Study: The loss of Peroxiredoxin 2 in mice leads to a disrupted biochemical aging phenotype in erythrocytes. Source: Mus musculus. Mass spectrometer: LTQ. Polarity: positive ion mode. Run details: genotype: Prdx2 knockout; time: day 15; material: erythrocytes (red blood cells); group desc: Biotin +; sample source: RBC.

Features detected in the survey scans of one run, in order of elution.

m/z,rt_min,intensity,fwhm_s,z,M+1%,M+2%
255.2,1.28,9.6e3,12,-,-,-
177.1,1.28,9.3e3,10,-,-,-
204.1,1.28,1.6e4,20,-,-,-
128.2,1.28,1.1e4,12,-,-,-
276.1,1.29,1.4e4,2,-,-,-
145.1,1.30,3.5e4,4,-,-,-
213.1,1.30,2.9e4,3,-,-,-
470.2,1.30,2.5e4,2,1,14,12
235.0,1.30,2.2e4,2,-,-,-
278.3,1.30,1.5e4,6,-,-,-
144.2,1.30,1.4e4,9,-,-,-
237.1,1.30,9.7e3,5,-,-,-
240.1,1.30,6.2e3,6,-,-,-
394.4,1.30,3.2e4,2,-,-,-
312.2,1.30,9.8e3,3,-,-,-
556.2,1.30,8.0e3,2,1,43,-
244.1,1.30,7.1e3,6,-,-,-
471.1,1.30,6.8e3,3,1,45,-
266.2,1.30,6.3e3,3,-,-,-
327.1,1.30,6.1e3,9,-,-,-
147.1,1.31,4.8e4,40,-,-,-
336.1,1.31,1.4e4,5,-,-,-
375.3,1.31,9.4e3,3,-,-,-
245.1,1.31,9.1e3,21,-,-,-
329.4,1.31,8.5e3,3,-,-,-
113.2,1.31,8.4e3,48,-,-,-
328.3,1.31,6.9e3,3,-,-,-
195.2,1.32,3.0e4,9,-,-,-
131.1,1.32,2.0e4,10,-,-,-
274.1,1.32,2.0e4,2,-,-,-
194.1,1.32,1.8e4,6,-,-,-
162.1,1.32,1.5e4,3,-,-,-
146.2,1.32,1.4e4,10,-,-,-
424.1,1.32,1.2e4,2,-,-,-
259.9,1.32,9.5e3,2,-,-,-
257.1,1.32,7.1e3,6,-,-,-
314.1,1.33,7.9e3,3,-,-,-
198.0,1.33,4.8e4,2,-,-,-
292.0,1.33,2.6e4,5,1,17,-
476.9,1.33,9.4e3,4,-,-,-
419.0,1.33,6.7e3,3,-,-,-
704.5,1.34,4.9e4,2,-,-,-
579.9,1.34,2.6e4,2,1,31,-
414.8,1.34,2.3e4,2,-,-,-
366.1,1.34,2.2e4,1,1,27,-
666.1,1.34,1.7e4,2,-,-,-
635.4,1.34,1.1e4,1,-,-,-
335.0,1.34,9.7e3,2,-,-,-
275.2,1.34,7.7e3,4,-,-,-
651.2,1.34,7.4e3,2,-,-,-
705.3,1.34,5.4e4,1,-,-,-
355.1,1.34,3.8e4,2,-,-,-
463.8,1.34,1.9e4,3,-,-,-
246.0,1.34,1.7e4,2,-,-,-
334.4,1.34,1.5e4,2,-,-,-
640.6,1.34,1.5e4,2,-,-,-
703.3,1.34,9.7e3,4,-,-,-
427.5,1.34,9.0e3,3,-,-,-
382.2,1.34,7.7e3,2,-,-,-
370.4,1.35,1.9e4,3,-,-,-
326.3,1.35,8.4e3,2,-,-,-
336.8,1.35,8.3e3,6,-,-,-
320.1,1.35,7.3e3,3,-,-,-
340.2,1.35,7.0e3,3,-,-,-
505.0,1.35,6.8e3,3,-,-,-
412.9,1.35,6.7e3,4,-,-,-
182.1,1.36,3.6e4,21,-,-,-
359.3,1.36,2.9e4,2,-,-,-
347.2,1.36,1.4e4,2,-,-,-
267.1,1.36,8.8e3,17,-,-,-
373.0,1.36,6.3e3,1,-,-,-
428.1,1.37,6.4e3,8,-,-,-
527.0,1.37,7.4e3,4,-,-,-
361.2,1.37,6.6e3,2,-,-,-
388.2,1.39,2.2e4,4,1,22,-
262.1,1.39,2.1e4,2,1,26,-
329.2,1.39,1.3e4,4,-,-,-
775.2,1.39,1.2e4,1,-,-,-
411.4,1.39,1.1e4,9,-,-,-
257.1,1.39,6.3e3,8,-,-,-
232.1,1.40,1.3e4,5,-,-,-
388.1,1.40,1.3e4,3,1,36,-
388.9,1.40,6.9e3,3,-,-,-
238.1,1.40,1.2e4,2,-,-,-
226.1,1.40,1.0e4,4,-,-,-
572.2,1.40,9.8e3,2,1,17,-
453.3,1.40,6.5e3,2,-,-,-
134.2,1.41,1.1e4,7,-,-,-
328.1,1.41,8.8e3,8,-,-,-
410.9,1.41,7.9e3,7,-,-,-
394.4,1.42,3.4e4,6,-,-,-
218.1,1.42,3.1e4,2,-,-,-
205.1,1.42,3.1e4,8,-,-,-
583.8,1.42,7.0e3,6,-,-,-
366.2,1.43,8.1e3,2,-,-,-
322.1,1.43,3.5e4,2,-,-,-
176.1,1.43,1.0e4,8,-,-,-
260.0,1.43,6.2e3,8,-,-,-
149.1,1.44,2.7e4,25,-,-,-
268.1,1.45,1.6e4,2,-,-,-
